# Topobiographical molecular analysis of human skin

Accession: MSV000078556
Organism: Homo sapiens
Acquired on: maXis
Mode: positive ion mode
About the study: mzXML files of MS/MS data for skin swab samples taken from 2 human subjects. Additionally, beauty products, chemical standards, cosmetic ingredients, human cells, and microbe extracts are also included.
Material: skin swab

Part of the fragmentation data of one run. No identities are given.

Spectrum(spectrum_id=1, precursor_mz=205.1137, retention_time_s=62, m_z=[115.055, 116.063, 117.058, 118.063, 130.065, 132.080, 142.063, 144.083, 146.060, 147.060, 159.093, 170.060, 188.071, 189.074], RelativeIntensity=[12, 4, 7, 10, 5, 4, 5, 6, 43, 7, 10, 6, 100, 14])

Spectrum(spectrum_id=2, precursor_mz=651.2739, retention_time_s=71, m_z=[149.057, 255.080, 297.011, 337.104, 338.106, 339.115, 385.163, 407.968, 411.191, 419.079, 437.026, 464.565, 524.117, 532.527], RelativeIntensity=[4, 3, 4, 100, 26, 13, 4, 4, 6, 5, 4, 4, 4, 4])

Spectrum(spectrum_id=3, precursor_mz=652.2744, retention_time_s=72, m_z=[159.091, 178.069, 214.028, 330.016, 337.108, 338.108, 339.109, 339.987, 391.086, 400.000, 422.031, 498.097, 567.074, 582.903], RelativeIntensity=[4, 5, 6, 6, 100, 29, 12, 5, 5, 6, 5, 5, 5, 7])

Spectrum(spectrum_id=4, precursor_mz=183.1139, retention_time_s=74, m_z=[91.054, 95.046, 97.968, 113.886, 116.975, 118.944, 124.044, 141.957, 152.021, 154.945, 156.133, 156.964, 159.966, 181.087], RelativeIntensity=[28, 29, 76, 27, 32, 31, 32, 100, 28, 31, 31, 31, 92, 28])

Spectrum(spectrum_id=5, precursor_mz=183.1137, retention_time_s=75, m_z=[97.968, 123.043, 125.060, 125.987, 138.104, 139.087, 141.958, 149.035, 151.072, 157.086, 159.973, 165.094, 181.050, 181.086], RelativeIntensity=[70, 32, 29, 35, 36, 35, 100, 36, 38, 42, 38, 36, 38, 36])

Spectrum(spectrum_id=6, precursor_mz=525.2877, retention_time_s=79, m_z=[105.032, 143.100, 149.060, 159.076, 245.063, 264.175, 337.108, 365.134, 366.141, 367.134, 369.056, 400.238, 414.999, 489.983], RelativeIntensity=[7, 10, 9, 7, 7, 7, 7, 100, 25, 8, 7, 8, 8, 9])

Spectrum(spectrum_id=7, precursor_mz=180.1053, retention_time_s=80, m_z=[97.970, 109.039, 113.962, 118.978, 140.951, 141.958, 143.106, 145.100, 157.014, 157.969, 163.138, 169.048, 171.083, 178.058], RelativeIntensity=[39, 39, 35, 34, 28, 100, 28, 30, 35, 48, 35, 38, 70, 30])

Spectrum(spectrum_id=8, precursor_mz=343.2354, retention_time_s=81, m_z=[88.005, 105.033, 106.036, 163.075, 164.077, 183.098, 184.100, 202.092, 210.033, 231.051, 233.129, 257.148, 301.017, 303.180], RelativeIntensity=[6, 50, 5, 77, 24, 100, 10, 6, 5, 5, 6, 8, 5, 7])

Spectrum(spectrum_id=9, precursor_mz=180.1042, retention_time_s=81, m_z=[100.988, 112.018, 125.100, 137.055, 141.960, 143.107, 150.061, 157.051, 159.965, 160.058, 161.008, 166.057, 171.085, 178.054], RelativeIntensity=[28, 39, 44, 40, 38, 100, 31, 31, 35, 33, 31, 32, 78, 29])

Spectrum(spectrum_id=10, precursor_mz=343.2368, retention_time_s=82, m_z=[76.059, 105.034, 106.038, 121.990, 125.102, 141.828, 149.064, 163.075, 164.079, 183.098, 184.103, 185.109, 212.205, 224.065], RelativeIntensity=[3, 36, 6, 4, 3, 4, 3, 98, 11, 100, 13, 4, 3, 3])

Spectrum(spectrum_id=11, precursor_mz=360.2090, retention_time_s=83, m_z=[105.034, 106.037, 126.982, 163.075, 164.077, 171.021, 172.013, 197.020, 209.074, 224.062, 235.054, 245.070, 271.091, 301.096], RelativeIntensity=[41, 6, 5, 100, 10, 6, 7, 5, 7, 5, 6, 6, 6, 6])

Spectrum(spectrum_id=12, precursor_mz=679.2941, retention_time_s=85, m_z=[105.034, 163.081, 219.093, 310.845, 337.103, 338.105, 365.135, 366.142, 367.151, 382.262, 412.031, 469.520, 525.183, 535.766], RelativeIntensity=[6, 7, 7, 9, 40, 12, 100, 24, 17, 6, 6, 6, 6, 8])

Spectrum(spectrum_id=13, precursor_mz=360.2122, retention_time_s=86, m_z=[105.033, 106.031, 132.041, 141.965, 162.867, 163.075, 164.077, 173.047, 191.093, 217.079, 274.124, 323.157, 341.169, 343.148], RelativeIntensity=[49, 5, 5, 9, 6, 100, 11, 6, 7, 5, 7, 6, 5, 6])

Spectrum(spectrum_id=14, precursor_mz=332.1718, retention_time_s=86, m_z=[105.033, 118.000, 148.999, 149.059, 150.064, 151.064, 152.070, 202.970, 210.087, 215.138, 236.046, 288.962, 298.208], RelativeIntensity=[22, 5, 7, 100, 19, 7, 5, 5, 6, 5, 7, 5, 5])

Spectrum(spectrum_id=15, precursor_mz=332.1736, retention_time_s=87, m_z=[105.033, 106.036, 149.059, 150.061, 151.068, 173.136, 203.134, 215.100, 224.071, 238.899, 245.125, 247.894, 260.032, 286.167], RelativeIntensity=[30, 4, 100, 12, 5, 5, 4, 5, 5, 5, 4, 5, 5, 5])

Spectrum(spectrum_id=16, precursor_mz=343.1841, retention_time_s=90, m_z=[105.033, 106.038, 135.047, 163.075, 164.077, 165.082, 181.081, 183.098, 186.142, 206.126, 227.087, 229.021, 238.923, 291.204], RelativeIntensity=[50, 7, 5, 100, 23, 8, 17, 8, 5, 6, 6, 6, 6, 5])

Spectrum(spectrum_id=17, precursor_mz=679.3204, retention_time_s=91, m_z=[105.034, 206.092, 211.141, 267.014, 300.004, 337.103, 338.104, 339.104, 346.419, 365.137, 366.137, 368.143, 408.049, 449.544], RelativeIntensity=[6, 5, 5, 6, 5, 49, 10, 5, 5, 100, 22, 6, 6, 6])

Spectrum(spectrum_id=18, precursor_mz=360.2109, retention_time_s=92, m_z=[105.033, 106.032, 107.041, 138.032, 143.122, 163.075, 165.037, 165.070, 199.059, 229.178, 313.207, 317.158, 343.157, 358.250], RelativeIntensity=[28, 6, 6, 6, 5, 100, 5, 5, 14, 5, 5, 6, 16, 5])

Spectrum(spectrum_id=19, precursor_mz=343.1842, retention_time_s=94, m_z=[105.034, 106.038, 111.119, 112.047, 163.032, 163.075, 164.079, 165.083, 181.047, 181.084, 183.100, 221.034, 222.123, 307.185], RelativeIntensity=[30, 3, 3, 3, 3, 100, 23, 6, 3, 11, 5, 3, 4, 5])

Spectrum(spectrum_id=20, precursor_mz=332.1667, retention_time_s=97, m_z=[105.034, 149.006, 149.060, 150.063, 151.062, 151.091, 183.003, 197.081, 201.051, 217.117, 259.171, 287.113, 292.053, 313.259], RelativeIntensity=[27, 3, 100, 16, 3, 3, 3, 3, 3, 3, 3, 3, 3, 3])

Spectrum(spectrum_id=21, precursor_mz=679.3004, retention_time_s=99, m_z=[149.064, 164.083, 337.103, 338.108, 339.115, 341.107, 356.885, 365.136, 366.135, 367.145, 477.333, 512.525, 627.023, 659.767], RelativeIntensity=[6, 6, 48, 16, 12, 6, 6, 100, 24, 13, 6, 8, 6, 7])

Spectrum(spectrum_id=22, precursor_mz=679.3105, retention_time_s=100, m_z=[190.944, 273.917, 276.966, 295.102, 310.947, 337.104, 337.952, 338.114, 338.201, 365.133, 366.140, 367.144, 442.970, 585.513], RelativeIntensity=[6, 4, 4, 5, 5, 47, 4, 10, 6, 100, 11, 5, 5, 7])

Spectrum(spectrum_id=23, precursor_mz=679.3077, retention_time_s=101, m_z=[253.125, 297.173, 337.103, 337.167, 338.105, 339.112, 340.923, 365.007, 365.134, 366.141, 367.145, 568.121, 601.659, 667.297], RelativeIntensity=[4, 4, 39, 4, 14, 6, 4, 4, 100, 18, 4, 4, 4, 4])

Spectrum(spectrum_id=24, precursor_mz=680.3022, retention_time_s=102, m_z=[105.034, 215.062, 313.089, 337.105, 338.105, 339.109, 339.146, 341.015, 365.136, 366.139, 367.139, 466.504, 523.085, 631.567], RelativeIntensity=[4, 4, 4, 72, 14, 6, 4, 4, 100, 27, 9, 4, 5, 5])

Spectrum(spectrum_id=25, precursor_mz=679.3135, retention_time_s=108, m_z=[105.034, 132.993, 293.087, 337.103, 338.102, 365.136, 366.138, 367.134, 398.800, 435.428, 462.079, 465.569, 555.435, 565.272], RelativeIntensity=[5, 5, 6, 51, 7, 100, 11, 5, 5, 6, 6, 6, 6, 5])

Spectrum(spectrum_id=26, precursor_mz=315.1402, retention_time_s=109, m_z=[97.066, 105.033, 106.032, 120.079, 134.039, 141.097, 149.059, 150.063, 151.040, 191.181, 255.052, 269.143, 279.174, 280.238], RelativeIntensity=[7, 38, 10, 6, 6, 7, 100, 7, 6, 7, 6, 8, 6, 7])

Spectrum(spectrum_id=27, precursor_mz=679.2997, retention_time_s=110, m_z=[289.068, 315.988, 337.103, 338.108, 357.197, 365.135, 366.138, 367.139, 368.133, 394.077, 427.108, 532.665, 548.051, 625.754], RelativeIntensity=[4, 4, 71, 17, 4, 100, 35, 9, 9, 4, 4, 4, 4, 4])

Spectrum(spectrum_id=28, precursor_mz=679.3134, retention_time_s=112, m_z=[101.949, 110.069, 219.064, 295.157, 299.143, 337.104, 338.103, 365.135, 366.139, 416.065, 425.211, 528.776, 639.995, 671.216], RelativeIntensity=[5, 5, 4, 5, 4, 43, 12, 100, 21, 5, 5, 5, 5, 5])

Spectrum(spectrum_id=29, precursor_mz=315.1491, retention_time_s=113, m_z=[104.936, 105.032, 113.058, 121.066, 133.937, 149.060, 150.062, 155.111, 179.036, 217.041, 241.200, 259.052, 302.184, 313.170], RelativeIntensity=[5, 31, 5, 5, 5, 100, 18, 5, 5, 5, 5, 6, 5, 8])

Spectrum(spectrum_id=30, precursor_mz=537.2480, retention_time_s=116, m_z=[98.976, 127.084, 139.036, 155.078, 193.094, 225.108, 276.196, 337.104, 338.107, 365.133, 394.132, 457.757, 458.279, 504.794], RelativeIntensity=[7, 16, 7, 10, 7, 12, 7, 100, 24, 8, 7, 13, 8, 7])

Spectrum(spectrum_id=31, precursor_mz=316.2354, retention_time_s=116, m_z=[105.034, 106.038, 149.059, 150.065, 158.180, 175.095, 176.119, 179.071, 216.122, 225.037, 237.062, 240.059, 277.973, 312.896], RelativeIntensity=[32, 5, 100, 12, 6, 8, 6, 6, 7, 6, 6, 7, 7, 6])

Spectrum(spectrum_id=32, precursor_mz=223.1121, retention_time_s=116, m_z=[106.039, 123.045, 124.044, 141.970, 151.074, 151.094, 157.051, 167.034, 168.114, 189.124, 201.079, 207.029, 207.097, 207.136], RelativeIntensity=[72, 81, 72, 81, 78, 69, 81, 97, 81, 88, 78, 84, 91, 100])

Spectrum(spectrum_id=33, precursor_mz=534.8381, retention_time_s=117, m_z=[98.064, 109.076, 126.055, 127.087, 223.095, 244.131, 283.172, 321.084, 337.105, 338.108, 380.232, 425.269, 457.751, 477.276], RelativeIntensity=[7, 7, 7, 29, 7, 11, 7, 7, 100, 20, 7, 8, 10, 10])

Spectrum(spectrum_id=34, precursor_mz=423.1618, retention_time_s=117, m_z=[115.073, 119.049, 123.043, 124.047, 139.037, 140.041, 147.043, 151.037, 161.061, 165.053, 223.094, 225.110, 291.086, 292.091], RelativeIntensity=[5, 4, 18, 7, 36, 5, 6, 5, 4, 12, 31, 14, 100, 11])

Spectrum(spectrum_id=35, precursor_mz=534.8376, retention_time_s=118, m_z=[127.086, 155.079, 194.089, 220.062, 243.100, 283.171, 330.150, 337.105, 365.131, 380.226, 422.113, 482.019, 483.229, 526.298], RelativeIntensity=[11, 14, 9, 9, 10, 10, 10, 100, 18, 10, 11, 10, 9, 9])

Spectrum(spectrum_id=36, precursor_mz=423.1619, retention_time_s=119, m_z=[97.027, 117.039, 123.045, 124.048, 139.039, 147.044, 151.036, 165.058, 223.094, 225.108, 291.087, 292.089, 293.095, 343.997], RelativeIntensity=[5, 5, 27, 7, 49, 9, 10, 10, 21, 21, 100, 19, 7, 7])

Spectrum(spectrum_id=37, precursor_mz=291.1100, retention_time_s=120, m_z=[111.044, 119.049, 123.045, 139.040, 140.042, 147.043, 151.040, 165.054, 169.049, 181.052, 189.049, 207.064, 249.074, 273.076], RelativeIntensity=[5, 7, 48, 100, 10, 17, 3, 20, 3, 4, 3, 14, 5, 7])

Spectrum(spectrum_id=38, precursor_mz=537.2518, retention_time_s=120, m_z=[129.101, 160.993, 165.057, 180.070, 215.027, 223.091, 337.105, 338.108, 339.112, 365.142, 390.006, 525.261, 534.791, 535.297], RelativeIntensity=[6, 7, 7, 6, 7, 17, 100, 24, 8, 11, 8, 7, 7, 7])

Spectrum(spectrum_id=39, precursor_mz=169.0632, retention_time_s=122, m_z=[109.028, 109.063, 110.034, 111.007, 111.043, 125.058, 126.031, 131.982, 137.043, 141.054, 142.060, 152.038, 167.074, 167.104], RelativeIntensity=[19, 11, 22, 19, 20, 12, 24, 9, 9, 100, 11, 9, 11, 15])

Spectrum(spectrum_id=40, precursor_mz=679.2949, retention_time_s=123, m_z=[117.033, 305.887, 326.066, 337.105, 338.105, 339.174, 365.134, 366.137, 367.143, 481.041, 509.657, 532.174, 559.876, 584.916], RelativeIntensity=[7, 7, 7, 62, 20, 9, 100, 38, 10, 8, 8, 8, 8, 7])

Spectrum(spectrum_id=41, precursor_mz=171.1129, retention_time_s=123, m_z=[109.028, 111.009, 111.045, 121.050, 125.059, 126.034, 127.076, 141.055, 142.057, 143.029, 144.103, 154.026, 161.025, 169.049], RelativeIntensity=[20, 19, 11, 6, 12, 12, 6, 89, 13, 7, 10, 11, 6, 100])

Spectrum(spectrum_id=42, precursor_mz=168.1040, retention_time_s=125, m_z=[93.034, 110.035, 111.009, 112.046, 115.010, 117.091, 125.061, 126.033, 131.106, 139.076, 141.053, 149.117, 150.121, 161.048], RelativeIntensity=[5, 6, 22, 6, 5, 16, 5, 9, 19, 9, 10, 100, 11, 7])

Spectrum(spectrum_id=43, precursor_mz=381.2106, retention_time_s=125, m_z=[105.038, 112.991, 113.081, 129.027, 148.003, 148.061, 163.040, 205.076, 233.070, 234.075, 251.081, 282.072, 306.137, 335.168], RelativeIntensity=[8, 6, 6, 6, 6, 6, 7, 6, 100, 7, 26, 7, 6, 14])

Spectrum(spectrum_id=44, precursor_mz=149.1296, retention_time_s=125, m_z=[97.102, 103.042, 104.928, 105.033, 106.036, 107.051, 111.083, 116.043, 117.090, 118.095, 119.094, 130.011, 131.105, 147.044], RelativeIntensity=[11, 10, 10, 100, 12, 12, 15, 13, 12, 13, 11, 13, 23, 13])

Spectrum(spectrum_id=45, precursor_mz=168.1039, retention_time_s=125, m_z=[105.075, 112.047, 117.091, 118.094, 121.048, 125.056, 131.106, 132.061, 133.014, 141.053, 147.032, 149.117, 151.076, 151.130], RelativeIntensity=[5, 9, 18, 6, 5, 6, 16, 8, 5, 13, 6, 100, 7, 5])

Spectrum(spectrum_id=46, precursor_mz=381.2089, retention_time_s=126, m_z=[147.032, 163.073, 178.999, 187.063, 199.077, 201.057, 233.069, 234.073, 237.049, 251.080, 252.082, 308.190, 335.174, 379.142], RelativeIntensity=[9, 8, 5, 6, 6, 6, 100, 10, 6, 18, 13, 6, 7, 6])

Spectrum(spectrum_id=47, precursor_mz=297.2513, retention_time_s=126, m_z=[111.119, 117.092, 118.093, 131.107, 135.046, 136.074, 149.116, 150.125, 151.115, 175.109, 223.111, 251.085, 257.248, 283.176], RelativeIntensity=[9, 30, 12, 39, 8, 10, 100, 11, 9, 8, 10, 9, 18, 11])

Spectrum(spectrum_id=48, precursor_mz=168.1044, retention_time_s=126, m_z=[94.037, 101.997, 103.041, 105.033, 112.046, 117.090, 129.021, 131.019, 131.106, 132.110, 149.117, 150.119, 151.073, 159.087], RelativeIntensity=[3, 2, 4, 3, 6, 16, 4, 3, 19, 5, 100, 9, 4, 3])

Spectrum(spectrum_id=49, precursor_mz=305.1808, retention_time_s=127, m_z=[94.039, 122.036, 137.059, 138.061, 139.064, 157.066, 169.066, 171.097, 213.091, 231.072, 241.092, 253.085, 272.091, 273.113], RelativeIntensity=[21, 23, 100, 19, 6, 6, 12, 9, 7, 7, 11, 7, 7, 8])

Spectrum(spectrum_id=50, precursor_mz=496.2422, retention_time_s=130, m_z=[110.036, 125.059, 153.055, 154.061, 170.057, 185.080, 186.086, 194.048, 227.092, 251.089, 281.100, 299.105, 311.111, 347.131], RelativeIntensity=[5, 9, 29, 17, 10, 100, 10, 5, 5, 6, 8, 5, 6, 14])

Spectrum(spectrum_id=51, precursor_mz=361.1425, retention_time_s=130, m_z=[105.035, 138.030, 152.149, 153.058, 158.983, 163.076, 164.081, 165.070, 181.048, 182.055, 211.086, 219.105, 229.108, 325.103], RelativeIntensity=[39, 11, 10, 15, 10, 100, 28, 10, 79, 16, 10, 10, 11, 13])

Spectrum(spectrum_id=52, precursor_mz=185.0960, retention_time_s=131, m_z=[109.102, 110.036, 123.043, 123.079, 125.059, 139.039, 141.092, 153.055, 154.062, 155.064, 159.969, 167.071, 170.056, 171.064], RelativeIntensity=[4, 7, 6, 5, 29, 5, 5, 100, 44, 7, 5, 5, 10, 6])

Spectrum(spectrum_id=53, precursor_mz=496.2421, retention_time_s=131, m_z=[125.062, 126.060, 127.037, 133.048, 153.054, 154.059, 170.055, 185.081, 186.082, 277.128, 281.097, 311.116, 347.136, 348.132], RelativeIntensity=[9, 10, 6, 10, 25, 14, 12, 100, 24, 6, 6, 11, 12, 8])

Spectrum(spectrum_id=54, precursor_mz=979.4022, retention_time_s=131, m_z=[119.050, 347.128, 401.050, 423.123, 496.191, 498.151, 499.119, 499.157, 501.158, 502.154, 503.162, 504.182, 566.691, 737.223], RelativeIntensity=[8, 11, 11, 9, 10, 8, 9, 9, 100, 43, 14, 10, 8, 10])

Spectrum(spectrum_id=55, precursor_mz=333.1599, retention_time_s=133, m_z=[105.033, 106.037, 122.035, 123.042, 137.059, 149.060, 150.060, 167.070, 168.071, 196.055, 219.108, 261.066, 303.122, 316.128], RelativeIntensity=[26, 9, 16, 12, 90, 84, 8, 100, 12, 10, 8, 8, 15, 10])

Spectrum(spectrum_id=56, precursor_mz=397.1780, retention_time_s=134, m_z=[97.029, 134.101, 167.069, 181.061, 195.137, 209.078, 210.083, 211.087, 241.083, 244.146, 245.072, 256.110, 303.125, 341.070], RelativeIntensity=[10, 8, 17, 8, 8, 100, 40, 9, 10, 9, 9, 8, 8, 9])

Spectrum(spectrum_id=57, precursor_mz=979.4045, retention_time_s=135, m_z=[153.051, 185.082, 197.080, 317.079, 347.129, 403.090, 471.105, 498.146, 501.158, 502.159, 503.162, 737.233, 737.742, 738.237], RelativeIntensity=[3, 6, 3, 3, 3, 3, 3, 14, 100, 18, 8, 11, 9, 4])

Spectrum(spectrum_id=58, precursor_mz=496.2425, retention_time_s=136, m_z=[115.039, 125.062, 133.051, 153.054, 170.060, 182.053, 185.081, 209.078, 210.082, 281.102, 299.113, 311.110, 317.124, 347.132], RelativeIntensity=[11, 21, 22, 24, 12, 11, 100, 14, 14, 36, 17, 13, 18, 20])

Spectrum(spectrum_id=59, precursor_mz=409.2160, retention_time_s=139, m_z=[105.036, 107.083, 136.078, 200.102, 207.104, 207.143, 261.133, 274.121, 278.125, 299.116, 371.079, 391.185, 393.007, 400.660], RelativeIntensity=[96, 81, 81, 96, 81, 81, 96, 85, 93, 100, 89, 85, 85, 85])

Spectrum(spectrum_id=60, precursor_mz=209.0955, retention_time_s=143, m_z=[95.084, 107.084, 108.090, 109.062, 113.063, 123.081, 147.035, 149.061, 149.095, 165.101, 167.110, 185.059, 189.127, 207.137], RelativeIntensity=[62, 43, 25, 39, 24, 47, 25, 100, 65, 27, 27, 25, 35, 46])
